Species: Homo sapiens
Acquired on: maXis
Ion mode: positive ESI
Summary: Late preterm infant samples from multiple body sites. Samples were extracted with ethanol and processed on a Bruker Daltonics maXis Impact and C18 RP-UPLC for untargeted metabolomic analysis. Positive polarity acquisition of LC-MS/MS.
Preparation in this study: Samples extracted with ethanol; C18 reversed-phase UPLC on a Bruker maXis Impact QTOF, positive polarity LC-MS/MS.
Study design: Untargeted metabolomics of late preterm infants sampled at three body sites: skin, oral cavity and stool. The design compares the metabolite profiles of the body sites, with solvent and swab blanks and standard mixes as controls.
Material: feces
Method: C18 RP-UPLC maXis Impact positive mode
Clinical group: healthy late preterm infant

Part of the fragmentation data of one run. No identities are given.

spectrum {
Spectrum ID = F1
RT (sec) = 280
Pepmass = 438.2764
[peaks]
m=145.1047;h=8
m=147.1198;h=8
m=159.1206;h=11
m=171.1197;h=10
m=173.1363;h=12
m=185.1355;h=12
m=187.1517;h=8
m=199.1523;h=13
m=213.1678;h=12
m=225.1686;h=9
m=281.2320;h=100
m=282.2354;h=21
m=402.2545;h=10
m=420.2664;h=10
}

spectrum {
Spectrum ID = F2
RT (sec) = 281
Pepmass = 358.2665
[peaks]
m=81.0722;h=40
m=85.0290;h=7
m=93.0730;h=5
m=95.0881;h=77
m=96.0919;h=8
m=105.0358;h=28
m=137.1357;h=100
m=138.1385;h=8
m=144.1043;h=18
m=145.0514;h=6
m=155.1461;h=53
m=163.0783;h=26
m=299.1927;h=11
m=358.2674;h=100
}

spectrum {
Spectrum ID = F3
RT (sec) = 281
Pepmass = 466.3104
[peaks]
m=107.0882;h=34
m=126.0247;h=100
m=133.1056;h=53
m=135.1185;h=38
m=149.1348;h=39
m=161.1363;h=35
m=177.1305;h=34
m=201.1679;h=35
m=208.0682;h=39
m=259.1003;h=39
m=261.1153;h=41
m=323.2798;h=43
m=341.2913;h=53
m=466.3068;h=88
}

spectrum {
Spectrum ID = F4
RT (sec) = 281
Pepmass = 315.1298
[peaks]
m=81.0718;h=3
m=85.0312;h=3
m=93.0722;h=4
m=105.0361;h=34
m=106.0395;h=3
m=107.0876;h=3
m=133.1037;h=3
m=147.1206;h=3
m=149.0628;h=100
m=150.0668;h=9
m=151.1158;h=3
m=225.0584;h=4
m=295.1398;h=16
m=296.1412;h=4
}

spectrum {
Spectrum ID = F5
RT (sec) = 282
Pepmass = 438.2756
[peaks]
m=145.1024;h=15
m=147.1198;h=11
m=159.1208;h=14
m=173.1358;h=11
m=185.1358;h=13
m=187.1522;h=11
m=199.1512;h=14
m=213.1678;h=13
m=225.1683;h=10
m=281.2316;h=100
m=282.2354;h=21
m=297.2269;h=10
m=377.1644;h=14
m=420.2661;h=13
}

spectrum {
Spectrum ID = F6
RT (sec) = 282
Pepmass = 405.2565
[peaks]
m=83.0884;h=17
m=97.1031;h=59
m=107.0876;h=25
m=125.0985;h=100
m=126.1024;h=9
m=143.1099;h=17
m=153.0951;h=26
m=171.1042;h=39
m=189.1153;h=68
m=217.1474;h=66
m=227.1323;h=58
m=245.1433;h=71
m=369.2344;h=21
m=387.2452;h=46
}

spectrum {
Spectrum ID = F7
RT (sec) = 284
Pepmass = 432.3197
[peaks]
m=107.0874;h=27
m=121.1037;h=29
m=131.0876;h=25
m=133.1042;h=43
m=135.1190;h=34
m=147.1194;h=32
m=158.0835;h=34
m=161.1359;h=31
m=201.1670;h=33
m=215.1842;h=35
m=321.2644;h=70
m=339.2748;h=100
m=414.3089;h=99
m=415.3103;h=26
}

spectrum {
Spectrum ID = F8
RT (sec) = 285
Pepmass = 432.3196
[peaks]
m=107.0877;h=27
m=121.1039;h=27
m=133.1038;h=23
m=135.1195;h=28
m=147.1200;h=28
m=149.0627;h=100
m=149.1350;h=22
m=158.0841;h=24
m=161.1350;h=27
m=215.1839;h=26
m=321.2650;h=53
m=339.2745;h=76
m=414.3089;h=82
m=415.3121;h=24
}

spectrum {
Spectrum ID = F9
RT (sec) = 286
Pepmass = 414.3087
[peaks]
m=105.0350;h=19
m=133.1042;h=13
m=147.1199;h=13
m=149.0624;h=100
m=149.1356;h=10
m=150.0664;h=12
m=159.1202;h=10
m=161.1366;h=8
m=173.1361;h=9
m=177.1310;h=10
m=215.1843;h=11
m=321.2650;h=18
m=339.2769;h=25
m=414.3092;h=22
}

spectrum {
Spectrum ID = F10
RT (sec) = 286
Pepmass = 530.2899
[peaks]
m=135.1194;h=7
m=147.1189;h=7
m=149.1355;h=6
m=158.0849;h=10
m=161.1350;h=6
m=211.1518;h=6
m=215.1835;h=9
m=229.1637;h=8
m=321.2632;h=25
m=322.2658;h=9
m=339.2755;h=40
m=340.2765;h=12
m=414.3081;h=100
m=415.3127;h=30
}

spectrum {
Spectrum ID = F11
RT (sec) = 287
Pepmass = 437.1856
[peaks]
m=131.0874;h=2
m=133.1042;h=3
m=175.1158;h=9
m=235.1378;h=17
m=236.1400;h=4
m=317.1415;h=4
m=377.1630;h=13
m=378.1659;h=2
m=435.1708;h=100
m=435.2424;h=3
m=435.2758;h=3
m=437.1807;h=9
}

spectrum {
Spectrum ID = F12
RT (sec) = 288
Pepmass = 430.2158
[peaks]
m=105.0359;h=10
m=125.0979;h=7
m=131.0877;h=7
m=133.1041;h=15
m=149.0626;h=100
m=150.0660;h=9
m=175.1150;h=32
m=193.0886;h=6
m=227.1333;h=6
m=235.1370;h=54
m=236.1406;h=7
m=245.1413;h=6
m=339.2745;h=7
m=414.3095;h=5
}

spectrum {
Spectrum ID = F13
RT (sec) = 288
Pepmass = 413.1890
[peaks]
m=97.1048;h=13
m=105.0352;h=12
m=107.0877;h=12
m=125.0994;h=19
m=133.1024;h=10
m=145.1012;h=8
m=149.0621;h=100
m=150.0645;h=9
m=157.1028;h=9
m=159.0685;h=7
m=175.1167;h=13
m=189.1176;h=9
m=227.1289;h=8
m=235.1371;h=15
}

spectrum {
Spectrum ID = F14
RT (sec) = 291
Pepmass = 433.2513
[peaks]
m=97.1029;h=28
m=119.0870;h=12
m=125.0985;h=66
m=135.0836;h=12
m=153.0946;h=12
m=171.1046;h=30
m=189.1145;h=40
m=227.1307;h=100
m=228.1350;h=17
m=235.1390;h=21
m=245.1428;h=79
m=246.1491;h=16
m=397.2285;h=18
m=415.2359;h=14
}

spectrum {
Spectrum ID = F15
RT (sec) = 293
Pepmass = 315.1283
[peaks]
m=105.0357;h=37
m=106.0385;h=3
m=149.0625;h=100
m=150.0652;h=11
m=153.0723;h=5
m=158.1562;h=3
m=181.0686;h=3
m=209.0636;h=24
m=210.0660;h=2
m=253.0908;h=7
m=254.0934;h=2
}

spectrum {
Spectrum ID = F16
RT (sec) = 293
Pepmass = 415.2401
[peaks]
m=79.0573;h=9
m=83.0875;h=22
m=97.1031;h=58
m=107.0873;h=29
m=125.0980;h=100
m=126.1015;h=15
m=135.0836;h=20
m=153.0937;h=16
m=171.1041;h=39
m=175.1150;h=12
m=189.1147;h=58
m=227.1316;h=49
m=235.1371;h=12
m=415.2423;h=42
}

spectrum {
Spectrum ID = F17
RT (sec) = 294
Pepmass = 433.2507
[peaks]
m=83.0876;h=7
m=97.1029;h=18
m=107.0871;h=8
m=125.0980;h=47
m=143.1088;h=6
m=153.0947;h=6
m=171.1042;h=25
m=189.1154;h=41
m=227.1313;h=100
m=228.1360;h=12
m=245.1426;h=44
m=246.1449;h=6
m=397.2300;h=13
m=415.2407;h=15
}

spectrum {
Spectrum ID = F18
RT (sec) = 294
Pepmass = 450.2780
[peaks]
m=83.0870;h=7
m=97.1036;h=14
m=107.0870;h=13
m=125.0980;h=47
m=171.1048;h=21
m=189.1155;h=38
m=227.1317;h=100
m=228.1349;h=11
m=245.1424;h=54
m=246.1484;h=6
m=397.2282;h=18
m=415.2408;h=29
m=416.2451;h=8
m=447.2375;h=7
}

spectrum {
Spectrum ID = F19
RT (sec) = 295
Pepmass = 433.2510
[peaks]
m=83.0876;h=9
m=97.1032;h=38
m=107.0855;h=8
m=125.0982;h=61
m=153.0938;h=10
m=171.1059;h=23
m=175.1144;h=17
m=189.1140;h=35
m=227.1317;h=100
m=228.1355;h=13
m=245.1430;h=62
m=397.2307;h=12
m=415.2400;h=17
m=431.3038;h=8
}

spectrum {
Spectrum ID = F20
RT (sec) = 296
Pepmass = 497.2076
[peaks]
m=133.1031;h=20
m=147.1187;h=13
m=157.1037;h=13
m=159.1207;h=12
m=175.1139;h=22
m=235.1378;h=17
m=261.1143;h=100
m=262.1204;h=11
m=317.1385;h=14
m=377.1647;h=35
m=378.1637;h=10
m=437.1850;h=48
m=438.1898;h=11
m=497.2099;h=71
}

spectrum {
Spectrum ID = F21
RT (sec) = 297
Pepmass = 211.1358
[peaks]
m=77.0406;h=7
m=79.0561;h=2
m=81.0350;h=2
m=83.0521;h=2
m=91.0576;h=4
m=95.0514;h=12
m=95.0866;h=3
m=105.0356;h=100
m=105.0721;h=4
m=106.0396;h=12
m=149.0624;h=48
m=150.0654;h=4
}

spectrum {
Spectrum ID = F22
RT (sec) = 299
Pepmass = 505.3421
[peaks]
m=97.1048;h=3
m=125.0985;h=3
m=181.1246;h=6
m=189.1167;h=4
m=227.1298;h=10
m=228.1357;h=4
m=245.1462;h=6
m=267.1579;h=4
m=283.1583;h=5
m=301.1717;h=4
m=453.2495;h=5
m=471.2690;h=5
m=503.3051;h=6
m=505.3405;h=100
}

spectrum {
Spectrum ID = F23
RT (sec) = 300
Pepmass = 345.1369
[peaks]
m=93.0720;h=7
m=95.0863;h=6
m=105.0354;h=100
m=107.0870;h=6
m=121.1034;h=7
m=135.0471;h=22
m=149.0612;h=17
m=163.0768;h=64
m=164.0803;h=13
m=179.0723;h=25
m=193.1245;h=12
m=211.1355;h=12
m=293.2142;h=8
m=345.1352;h=22
}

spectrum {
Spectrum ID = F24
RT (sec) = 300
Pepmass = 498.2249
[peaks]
m=131.0858;h=10
m=133.1043;h=9
m=135.1195;h=11
m=143.0871;h=10
m=155.0874;h=9
m=157.1021;h=9
m=175.1138;h=12
m=201.1304;h=20
m=235.1377;h=9
m=261.1127;h=100
m=262.1166;h=13
m=377.1660;h=18
m=437.1853;h=17
m=475.2089;h=13
}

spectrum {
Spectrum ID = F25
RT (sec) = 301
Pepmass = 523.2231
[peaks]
m=117.0713;h=19
m=143.0867;h=18
m=190.9559;h=16
m=201.1300;h=23
m=283.1342;h=16
m=343.1576;h=19
m=403.1775;h=42
m=439.1897;h=20
m=463.1992;h=86
m=464.2021;h=29
m=475.2085;h=38
m=521.3123;h=17
m=521.3511;h=15
m=523.2201;h=100
}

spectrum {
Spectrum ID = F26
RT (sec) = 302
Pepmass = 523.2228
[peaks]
m=117.0709;h=25
m=143.0873;h=19
m=159.1183;h=13
m=190.9559;h=12
m=201.1302;h=24
m=283.1333;h=13
m=343.1560;h=17
m=403.1752;h=34
m=439.1894;h=18
m=463.2013;h=86
m=464.2029;h=27
m=475.2086;h=25
m=521.3200;h=15
m=523.2206;h=100
}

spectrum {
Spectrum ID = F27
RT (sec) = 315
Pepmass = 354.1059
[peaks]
m=91.0524;h=39
m=105.0347;h=60
m=105.0720;h=35
m=107.0884;h=29
m=109.0662;h=31
m=143.0941;h=34
m=149.0614;h=56
m=149.1346;h=33
m=171.1061;h=30
m=197.0130;h=30
m=352.2201;h=32
m=354.1032;h=100
}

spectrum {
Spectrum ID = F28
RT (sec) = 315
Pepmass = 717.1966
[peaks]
m=585.1623;h=5
m=644.1664;h=50
m=645.1708;h=20
m=646.1636;h=27
m=647.1597;h=11
m=648.1616;h=12
m=657.1727;h=16
m=658.1758;h=9
m=659.1738;h=11
m=660.1708;h=7
m=661.1694;h=4
m=699.1955;h=3
m=702.1750;h=5
m=717.1962;h=100
}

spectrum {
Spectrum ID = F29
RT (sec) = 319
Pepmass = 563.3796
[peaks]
m=105.0708;h=2
m=126.0226;h=1
m=143.0885;h=2
m=145.1048;h=1
m=159.1182;h=1
m=189.1144;h=1
m=201.1286;h=1
m=227.1301;h=5
m=245.1369;h=1
m=261.1095;h=1
m=351.1817;h=1
m=415.2365;h=1
m=561.3422;h=5
m=563.3801;h=100
}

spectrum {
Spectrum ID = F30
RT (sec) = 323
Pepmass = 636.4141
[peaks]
m=84.0457;h=4
m=126.0558;h=57
m=138.0557;h=28
m=144.0660;h=8
m=145.0633;h=9
m=168.0665;h=19
m=186.0773;h=19
m=187.0815;h=3
m=204.0878;h=100
m=205.0917;h=7
m=222.0985;h=6
m=227.1313;h=3
m=397.3126;h=6
m=399.3270;h=4
}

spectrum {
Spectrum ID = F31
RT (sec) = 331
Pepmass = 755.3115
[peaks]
m=195.1174;h=6
m=253.1595;h=13
m=254.1621;h=3
m=313.1811;h=10
m=314.1828;h=4
m=455.2034;h=4
m=515.2263;h=6
m=575.2489;h=11
m=635.2680;h=21
m=636.2695;h=7
m=695.2900;h=49
m=696.2943;h=20
m=697.2945;h=4
m=755.3117;h=100
}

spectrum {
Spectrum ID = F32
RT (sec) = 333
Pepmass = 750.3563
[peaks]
m=95.0490;h=17
m=169.1005;h=15
m=195.1178;h=38
m=211.1474;h=13
m=253.1598;h=100
m=254.1631;h=21
m=313.1803;h=85
m=314.1846;h=14
m=373.2005;h=24
m=409.1613;h=16
m=433.2239;h=13
m=575.2460;h=23
m=635.2695;h=33
m=695.2911;h=86
}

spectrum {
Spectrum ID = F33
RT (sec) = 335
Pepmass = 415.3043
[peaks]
m=85.0294;h=3
m=93.0729;h=3
m=95.0853;h=3
m=107.0846;h=2
m=150.1361;h=2
m=161.1323;h=3
m=209.1149;h=3
m=413.2875;h=11
m=415.3051;h=100
}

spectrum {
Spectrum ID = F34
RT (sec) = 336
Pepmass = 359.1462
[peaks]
m=91.0552;h=7
m=93.0701;h=5
m=95.0520;h=6
m=105.0330;h=54
m=123.0808;h=6
m=145.1016;h=5
m=147.0435;h=100
m=148.0481;h=16
m=149.0605;h=26
m=151.0762;h=8
m=163.0750;h=48
m=237.1115;h=6
m=243.0958;h=8
m=359.1472;h=60
}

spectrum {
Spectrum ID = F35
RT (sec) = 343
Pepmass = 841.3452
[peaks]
m=279.1739;h=5
m=280.1776;h=2
m=339.1938;h=6
m=340.1964;h=2
m=399.2180;h=3
m=601.2581;h=3
m=661.2823;h=5
m=662.2852;h=2
m=721.2994;h=12
m=722.3063;h=4
m=781.3240;h=30
m=782.3296;h=13
m=783.3335;h=3
m=841.3445;h=100
}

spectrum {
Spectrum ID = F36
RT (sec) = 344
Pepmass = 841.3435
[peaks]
m=221.1320;h=2
m=279.1725;h=5
m=280.1778;h=3
m=339.1950;h=6
m=340.1978;h=2
m=399.2146;h=2
m=601.2584;h=3
m=661.2808;h=5
m=721.3016;h=12
m=722.3064;h=4
m=781.3239;h=29
m=782.3271;h=12
m=783.3268;h=3
m=841.3441;h=100
}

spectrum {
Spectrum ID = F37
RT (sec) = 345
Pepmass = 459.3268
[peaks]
m=109.1041;h=3
m=119.0856;h=3
m=121.0999;h=4
m=131.0839;h=4
m=133.1015;h=5
m=147.1174;h=3
m=149.0603;h=5
m=157.1023;h=3
m=159.1180;h=3
m=175.1138;h=3
m=175.1498;h=3
m=421.3050;h=3
m=457.3123;h=28
m=459.3294;h=100
}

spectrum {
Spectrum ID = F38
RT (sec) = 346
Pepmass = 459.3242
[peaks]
m=105.0325;h=4
m=123.1147;h=4
m=145.1016;h=6
m=147.1160;h=7
m=163.0765;h=4
m=165.0915;h=4
m=264.2615;h=7
m=282.2774;h=17
m=457.3128;h=43
m=459.3287;h=100
}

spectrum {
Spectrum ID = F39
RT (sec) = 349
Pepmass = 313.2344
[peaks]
m=81.0702;h=5
m=93.0695;h=5
m=95.0851;h=6
m=105.0331;h=40
m=105.0687;h=5
m=107.0845;h=6
m=109.1006;h=8
m=133.1016;h=5
m=149.0587;h=100
m=150.0629;h=6
m=151.1110;h=6
m=165.1253;h=11
m=277.2128;h=10
m=295.2247;h=11
}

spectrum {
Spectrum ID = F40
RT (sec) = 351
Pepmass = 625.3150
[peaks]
m=211.0925;h=2
m=393.9682;h=3
m=413.9730;h=2
m=437.2114;h=8
m=455.9857;h=2
m=475.9902;h=4
m=477.9864;h=5
m=540.0021;h=12
m=541.0022;h=2
m=558.0134;h=4
m=622.0245;h=100
m=623.0277;h=26
m=625.3153;h=31
}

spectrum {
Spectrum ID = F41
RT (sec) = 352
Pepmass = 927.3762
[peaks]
m=305.1883;h=2
m=365.2078;h=5
m=366.2107;h=2
m=425.2272;h=2
m=426.2352;h=2
m=687.2957;h=1
m=747.3165;h=3
m=748.3153;h=1
m=807.3329;h=7
m=808.3376;h=3
m=867.3572;h=23
m=868.3600;h=10
m=869.3599;h=3
m=927.3767;h=100
}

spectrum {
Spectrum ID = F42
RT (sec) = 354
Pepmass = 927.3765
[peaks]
m=305.1875;h=2
m=365.2078;h=4
m=366.2107;h=2
m=425.2266;h=3
m=426.2314;h=2
m=687.2918;h=2
m=747.3126;h=3
m=748.3194;h=2
m=807.3367;h=8
m=808.3369;h=4
m=867.3554;h=25
m=868.3593;h=12
m=869.3596;h=3
m=927.3754;h=100
}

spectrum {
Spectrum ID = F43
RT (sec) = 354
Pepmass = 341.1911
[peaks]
m=95.0856;h=5
m=105.0326;h=100
m=105.0691;h=5
m=107.0842;h=8
m=133.0977;h=7
m=149.0596;h=6
m=159.1155;h=7
m=163.0744;h=99
m=259.1655;h=12
m=269.1346;h=9
m=285.1304;h=8
m=286.1243;h=5
m=341.1906;h=59
}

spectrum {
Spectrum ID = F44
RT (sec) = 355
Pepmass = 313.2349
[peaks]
m=81.0702;h=7
m=95.0849;h=7
m=105.0331;h=41
m=105.0686;h=8
m=107.0853;h=7
m=123.1151;h=6
m=133.1008;h=7
m=137.0958;h=5
m=147.1154;h=10
m=149.0584;h=100
m=150.0613;h=6
m=179.1415;h=17
m=277.2133;h=9
m=295.2237;h=11
}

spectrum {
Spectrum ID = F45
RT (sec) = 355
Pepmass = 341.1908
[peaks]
m=97.1017;h=5
m=105.0325;h=100
m=106.0385;h=8
m=107.0831;h=6
m=125.0929;h=10
m=147.1153;h=5
m=149.0558;h=10
m=163.0734;h=96
m=164.0781;h=9
m=167.1078;h=6
m=269.1364;h=5
m=285.1301;h=15
m=341.1919;h=60
}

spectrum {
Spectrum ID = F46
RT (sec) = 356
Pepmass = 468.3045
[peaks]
m=104.1071;h=24
m=109.1000;h=9
m=124.9991;h=6
m=126.0205;h=9
m=161.1295;h=6
m=163.0745;h=5
m=184.0711;h=100
m=185.0746;h=7
m=261.1032;h=9
m=285.2429;h=4
m=341.2860;h=8
m=450.2942;h=8
m=466.2910;h=7
m=468.3039;h=13
}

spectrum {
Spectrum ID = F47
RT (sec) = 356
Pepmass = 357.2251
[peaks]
m=83.0856;h=5
m=85.0285;h=100
m=105.0336;h=47
m=109.1018;h=5
m=121.0270;h=61
m=133.0624;h=6
m=144.1004;h=16
m=145.0994;h=6
m=149.0602;h=7
m=163.0742;h=52
m=164.0712;h=6
m=179.0689;h=51
m=197.1872;h=10
m=299.2190;h=23
}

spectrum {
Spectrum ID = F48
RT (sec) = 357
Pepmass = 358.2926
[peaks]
m=85.0278;h=100
m=105.0320;h=43
m=121.0275;h=51
m=122.0310;h=4
m=144.1013;h=14
m=149.0573;h=8
m=159.1139;h=3
m=163.0749;h=43
m=164.0794;h=4
m=179.0686;h=41
m=197.1885;h=8
m=215.1994;h=4
m=299.2208;h=22
m=358.2924;h=44
}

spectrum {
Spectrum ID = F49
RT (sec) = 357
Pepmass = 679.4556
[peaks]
m=199.1460;h=2
m=335.2141;h=4
m=337.1002;h=11
m=338.1071;h=3
m=363.1196;h=3
m=365.1331;h=28
m=365.2259;h=4
m=366.1356;h=6
m=367.1441;h=2
m=367.2073;h=11
m=368.2103;h=2
m=677.3443;h=1
m=677.4385;h=5
m=679.4542;h=100
}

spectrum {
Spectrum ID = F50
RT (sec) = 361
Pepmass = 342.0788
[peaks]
m=77.0392;h=4
m=95.0488;h=7
m=105.0329;h=100
m=106.0355;h=9
m=149.0583;h=55
m=150.9823;h=20
m=163.0738;h=11
m=168.9923;h=9
m=195.0076;h=8
m=212.9820;h=15
m=220.9844;h=4
m=230.9928;h=7
m=238.9973;h=20
m=283.0226;h=21
}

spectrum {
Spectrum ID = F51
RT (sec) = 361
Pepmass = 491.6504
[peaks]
m=105.0327;h=38
m=149.0581;h=60
m=150.0615;h=6
m=178.9997;h=4
m=197.0101;h=7
m=215.0200;h=10
m=267.0510;h=5
m=285.0616;h=9
m=334.0930;h=100
m=335.0959;h=13
m=371.0763;h=12
m=389.0867;h=9
m=475.1017;h=27
m=476.1055;h=8
}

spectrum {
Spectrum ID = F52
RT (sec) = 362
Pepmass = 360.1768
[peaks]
m=105.0324;h=25
m=149.0583;h=100
m=150.0613;h=10
m=151.0617;h=2
m=163.0753;h=2
m=201.1467;h=5
m=217.1412;h=2
m=343.2467;h=2
}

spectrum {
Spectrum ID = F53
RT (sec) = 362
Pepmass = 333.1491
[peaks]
m=105.0325;h=28
m=106.0360;h=2
m=149.0580;h=100
m=150.0613;h=11
m=197.0102;h=3
m=215.0201;h=4
}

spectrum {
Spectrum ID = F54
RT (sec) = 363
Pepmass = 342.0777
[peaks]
m=95.0485;h=7
m=105.0326;h=100
m=149.0576;h=58
m=150.0613;h=5
m=150.9823;h=17
m=163.0737;h=9
m=168.9932;h=8
m=176.9979;h=5
m=195.0071;h=11
m=212.9810;h=15
m=220.9852;h=5
m=230.9910;h=7
m=238.9965;h=19
m=283.0215;h=18
}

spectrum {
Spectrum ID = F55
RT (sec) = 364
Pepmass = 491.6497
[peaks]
m=105.0324;h=41
m=149.0578;h=64
m=150.0610;h=6
m=197.0094;h=7
m=215.0196;h=11
m=267.0505;h=6
m=285.0605;h=9
m=334.0924;h=100
m=335.0951;h=12
m=345.0594;h=4
m=371.0752;h=13
m=389.0857;h=10
m=475.1009;h=29
m=476.1037;h=9
}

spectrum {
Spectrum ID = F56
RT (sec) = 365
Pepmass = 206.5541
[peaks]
m=77.0385;h=20
m=95.0467;h=18
m=105.0330;h=100
m=116.9979;h=12
m=150.9805;h=13
m=160.9900;h=23
m=168.9893;h=7
m=178.9987;h=41
m=180.0016;h=9
m=197.0090;h=79
}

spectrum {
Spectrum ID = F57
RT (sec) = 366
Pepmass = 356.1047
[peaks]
m=105.0320;h=46
m=119.0469;h=12
m=149.0573;h=100
m=150.0603;h=3
m=163.0741;h=3
m=178.9962;h=2
m=197.0084;h=5
m=215.0201;h=7
m=285.0594;h=4
m=311.0732;h=5
}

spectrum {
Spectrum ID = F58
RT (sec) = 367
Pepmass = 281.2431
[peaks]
m=69.0691;h=24
m=81.0697;h=48
m=83.0845;h=28
m=93.0679;h=38
m=95.0847;h=100
m=97.1007;h=28
m=105.0686;h=27
m=107.0837;h=40
m=109.1002;h=45
m=119.0832;h=30
m=123.1147;h=27
m=133.1002;h=58
m=147.1146;h=29
m=161.1292;h=29
}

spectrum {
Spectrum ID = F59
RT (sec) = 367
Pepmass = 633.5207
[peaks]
m=97.0996;h=6
m=111.1154;h=9
m=149.0574;h=100
m=150.0606;h=11
m=155.1404;h=7
m=165.1259;h=5
m=245.2227;h=16
m=263.2331;h=23
m=264.2364;h=6
m=281.2434;h=47
m=282.2470;h=7
m=299.2528;h=31
m=300.2579;h=8
m=337.0992;h=8
}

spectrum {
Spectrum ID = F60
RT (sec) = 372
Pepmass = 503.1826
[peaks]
m=99.0427;h=3
m=105.0316;h=13
m=149.0572;h=100
m=150.0602;h=11
m=193.0823;h=5
m=282.0798;h=2
m=337.1227;h=2
}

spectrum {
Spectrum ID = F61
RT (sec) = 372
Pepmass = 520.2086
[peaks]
m=99.0431;h=3
m=105.0318;h=11
m=149.0570;h=100
m=150.0604;h=11
m=184.0704;h=3
m=193.0822;h=7
m=337.1241;h=5
}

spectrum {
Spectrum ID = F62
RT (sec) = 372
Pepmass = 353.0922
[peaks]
m=105.0298;h=6
m=105.0689;h=4
m=109.0976;h=5
m=121.0988;h=4
m=128.1403;h=13
m=215.0176;h=5
m=233.0747;h=100
m=234.0764;h=9
m=247.0802;h=5
m=261.2173;h=8
m=278.2445;h=4
m=291.2267;h=5
m=296.2536;h=14
m=351.2054;h=4
}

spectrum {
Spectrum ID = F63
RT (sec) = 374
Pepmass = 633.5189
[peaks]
m=97.1000;h=9
m=109.0994;h=9
m=141.1257;h=14
m=149.0569;h=25
m=155.1407;h=17
m=245.2220;h=22
m=253.2490;h=16
m=263.2326;h=34
m=279.2263;h=27
m=281.2422;h=74
m=282.2451;h=13
m=297.2370;h=11
m=299.2531;h=100
m=300.2555;h=20
}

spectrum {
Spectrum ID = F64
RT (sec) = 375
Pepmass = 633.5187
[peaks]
m=97.0999;h=17
m=141.1246;h=21
m=149.0563;h=75
m=153.1251;h=12
m=155.1397;h=25
m=245.2212;h=31
m=253.2492;h=19
m=263.2312;h=42
m=279.2267;h=27
m=281.2418;h=73
m=282.2482;h=16
m=299.2521;h=100
m=300.2547;h=18
m=337.0967;h=34
}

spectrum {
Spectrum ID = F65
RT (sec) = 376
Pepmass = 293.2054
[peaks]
m=81.0333;h=8
m=93.0682;h=10
m=95.0472;h=25
m=105.0675;h=7
m=107.0832;h=11
m=109.0634;h=7
m=149.0927;h=9
m=151.1092;h=100
m=163.1092;h=11
m=165.1245;h=9
m=179.1395;h=9
m=197.0083;h=8
m=215.0183;h=9
m=293.2050;h=57
}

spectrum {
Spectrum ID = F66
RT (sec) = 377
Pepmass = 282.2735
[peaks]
m=81.0676;h=6
m=91.0520;h=4
m=93.0676;h=5
m=95.0825;h=7
m=109.0982;h=4
m=121.1005;h=4
m=135.1170;h=6
m=149.0569;h=4
m=197.0063;h=5
m=215.0193;h=9
m=252.2621;h=22
m=253.2683;h=5
m=264.2648;h=21
m=282.2736;h=100
}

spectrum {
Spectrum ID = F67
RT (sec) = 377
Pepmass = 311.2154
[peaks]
m=79.0536;h=2
m=81.0693;h=3
m=93.0713;h=3
m=95.0464;h=2
m=105.0309;h=46
m=109.0984;h=3
m=121.0982;h=2
m=139.1067;h=2
m=140.9917;h=5
m=149.0563;h=100
m=149.0926;h=5
m=215.0180;h=2
m=247.1981;h=4
m=293.2053;h=12
}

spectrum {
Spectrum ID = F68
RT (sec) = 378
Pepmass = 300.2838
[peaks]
m=79.0537;h=7
m=81.0690;h=8
m=82.0649;h=5
m=83.0836;h=5
m=93.0678;h=6
m=95.0840;h=7
m=96.0801;h=4
m=109.0977;h=5
m=252.2635;h=46
m=253.2679;h=6
m=264.2631;h=40
m=265.2670;h=6
m=282.2737;h=100
m=283.2770;h=14
}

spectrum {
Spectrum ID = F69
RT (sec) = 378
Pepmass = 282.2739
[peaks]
m=79.0529;h=7
m=81.0675;h=9
m=83.0830;h=7
m=93.0682;h=9
m=95.0819;h=6
m=97.0625;h=6
m=121.0980;h=7
m=197.0074;h=6
m=215.0199;h=5
m=252.2639;h=35
m=253.2651;h=7
m=264.2626;h=39
m=265.2672;h=8
m=282.2734;h=100
}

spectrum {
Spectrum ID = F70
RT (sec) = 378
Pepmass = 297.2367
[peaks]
m=67.0548;h=7
m=79.0545;h=6
m=81.0693;h=11
m=82.0651;h=6
m=83.0839;h=10
m=93.0690;h=10
m=95.0844;h=15
m=107.0820;h=12
m=109.1005;h=7
m=121.0988;h=8
m=135.1131;h=9
m=252.2635;h=46
m=264.2633;h=35
m=282.2736;h=100
}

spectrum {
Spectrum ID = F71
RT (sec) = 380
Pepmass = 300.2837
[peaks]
m=81.0689;h=10
m=83.0837;h=7
m=93.0680;h=6
m=95.0828;h=9
m=107.0840;h=8
m=109.0991;h=7
m=252.2634;h=42
m=253.2675;h=10
m=254.2751;h=4
m=262.2514;h=5
m=264.2652;h=36
m=265.2662;h=7
m=282.2737;h=100
m=283.2769;h=14
}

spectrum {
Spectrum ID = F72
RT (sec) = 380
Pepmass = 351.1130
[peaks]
m=105.0322;h=7
m=107.0819;h=5
m=149.0576;h=6
m=165.0853;h=7
m=253.1924;h=5
m=349.1812;h=6
m=351.1133;h=100
}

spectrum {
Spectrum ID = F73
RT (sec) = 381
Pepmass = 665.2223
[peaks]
m=337.0979;h=62
m=338.1006;h=13
m=351.1127;h=100
m=352.1160;h=22
m=353.1193;h=3
}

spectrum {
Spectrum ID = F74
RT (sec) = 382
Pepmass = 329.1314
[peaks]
m=91.0518;h=4
m=105.0316;h=30
m=119.0469;h=54
m=120.0502;h=4
m=149.0565;h=100
m=150.0594;h=6
m=163.0720;h=78
m=164.0759;h=7
}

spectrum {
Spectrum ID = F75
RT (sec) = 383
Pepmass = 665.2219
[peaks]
m=337.0970;h=74
m=338.1007;h=14
m=339.1018;h=2
m=351.1125;h=100
m=352.1153;h=19
m=353.1195;h=3
m=663.4179;h=2
}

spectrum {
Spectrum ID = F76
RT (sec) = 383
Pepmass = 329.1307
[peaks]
m=91.0535;h=4
m=105.0311;h=31
m=119.0464;h=48
m=120.0495;h=6
m=149.0564;h=100
m=150.0597;h=7
m=163.0723;h=58
m=164.0739;h=5
}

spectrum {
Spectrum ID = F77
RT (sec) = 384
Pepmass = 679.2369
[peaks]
m=149.0558;h=2
m=163.0748;h=3
m=337.0973;h=40
m=338.0998;h=7
m=351.1125;h=100
m=352.1164;h=18
m=353.1167;h=4
m=365.1275;h=76
m=366.1315;h=20
m=367.1327;h=2
m=677.4127;h=4
}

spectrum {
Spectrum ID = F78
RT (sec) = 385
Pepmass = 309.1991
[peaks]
m=95.0834;h=2
m=99.0783;h=3
m=119.0832;h=2
m=123.0410;h=13
m=131.0829;h=3
m=179.1031;h=6
m=193.1176;h=100
m=194.1217;h=11
m=207.1334;h=3
}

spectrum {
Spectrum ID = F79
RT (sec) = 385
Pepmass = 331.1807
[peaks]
m=105.0313;h=30
m=119.0460;h=9
m=149.0564;h=100
m=150.0597;h=11
m=163.0715;h=14
m=331.1788;h=3
}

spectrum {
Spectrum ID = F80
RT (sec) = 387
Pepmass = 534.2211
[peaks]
m=105.0311;h=8
m=113.0578;h=3
m=149.0562;h=100
m=150.0597;h=10
m=193.0807;h=10
m=351.1350;h=3
}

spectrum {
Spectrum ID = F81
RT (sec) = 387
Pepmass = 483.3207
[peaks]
m=109.0627;h=17
m=125.0928;h=16
m=308.2871;h=91
m=309.2903;h=30
m=401.2953;h=73
m=402.2997;h=18
m=411.2780;h=19
m=419.3068;h=72
m=420.3094;h=25
m=429.2896;h=100
m=430.2931;h=31
m=447.2992;h=87
m=448.3047;h=18
m=465.3100;h=41
}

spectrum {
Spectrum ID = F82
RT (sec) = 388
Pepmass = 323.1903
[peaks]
m=109.0025;h=12
m=136.9962;h=100
m=137.9995;h=3
m=155.0062;h=13
m=211.0675;h=4
}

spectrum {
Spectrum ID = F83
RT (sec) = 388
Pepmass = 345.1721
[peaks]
m=95.0822;h=3
m=105.0314;h=75
m=106.0343;h=4
m=163.0710;h=72
m=164.0746;h=11
m=215.0354;h=11
m=233.0497;h=21
m=234.0528;h=3
m=276.2617;h=4
m=289.1104;h=54
m=290.1130;h=8
m=307.2728;h=5
m=345.1728;h=100
}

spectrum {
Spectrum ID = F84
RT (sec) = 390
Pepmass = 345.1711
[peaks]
m=105.0308;h=94
m=106.0363;h=5
m=149.0563;h=4
m=163.0704;h=78
m=164.0755;h=8
m=215.0378;h=7
m=233.0460;h=7
m=289.0727;h=5
m=289.1101;h=31
m=345.1723;h=100
}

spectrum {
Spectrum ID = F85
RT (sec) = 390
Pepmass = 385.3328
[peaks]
m=84.0788;h=100
m=85.0808;h=9
m=109.0995;h=7
m=129.0985;h=13
m=130.0821;h=90
m=131.0824;h=9
m=147.1096;h=39
m=149.0533;h=7
m=245.0639;h=5
m=322.2982;h=9
m=385.3360;h=26
}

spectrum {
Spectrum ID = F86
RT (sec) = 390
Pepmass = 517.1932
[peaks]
m=104.1042;h=11
m=105.0319;h=12
m=113.0557;h=3
m=146.9775;h=4
m=149.0558;h=100
m=150.0584;h=8
m=193.0845;h=3
m=233.0746;h=3
m=313.2635;h=8
m=351.1376;h=3
m=459.2369;h=24
m=460.2381;h=7
m=515.2864;h=4
m=515.3282;h=5
}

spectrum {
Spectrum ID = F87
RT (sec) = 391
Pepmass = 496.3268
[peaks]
m=86.0946;h=5
m=104.1044;h=24
m=124.9965;h=6
m=184.0682;h=100
m=185.0713;h=6
m=258.1028;h=3
m=313.2652;h=4
m=478.3177;h=4
m=496.3274;h=18
}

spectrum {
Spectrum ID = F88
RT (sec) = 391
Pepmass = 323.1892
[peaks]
m=98.9825;h=38
m=105.0316;h=5
m=109.0029;h=9
m=110.9811;h=20
m=136.9962;h=100
m=138.9755;h=67
m=155.0074;h=13
m=156.9853;h=88
m=167.0806;h=5
m=174.9961;h=7
m=195.0774;h=11
m=213.0459;h=10
m=223.0690;h=22
m=251.0651;h=4
}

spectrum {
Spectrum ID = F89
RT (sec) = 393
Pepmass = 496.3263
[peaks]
m=86.0947;h=6
m=104.1044;h=24
m=124.9965;h=7
m=184.0682;h=100
m=185.0713;h=6
m=258.1035;h=2
m=313.2656;h=4
m=478.3166;h=3
m=496.3261;h=17
}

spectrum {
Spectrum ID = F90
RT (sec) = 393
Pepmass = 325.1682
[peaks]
m=98.9821;h=51
m=105.0297;h=4
m=110.9812;h=27
m=136.9965;h=18
m=138.9750;h=67
m=155.0047;h=4
m=156.9860;h=100
m=167.0835;h=6
m=195.0735;h=10
m=213.0468;h=14
m=215.0194;h=5
m=223.0712;h=10
m=305.2861;h=5
m=323.2921;h=9
}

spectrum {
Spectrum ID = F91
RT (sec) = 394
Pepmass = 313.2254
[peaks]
m=105.0306;h=40
m=106.0344;h=3
m=125.0559;h=3
m=149.0554;h=100
m=150.0586;h=5
m=313.2261;h=13
}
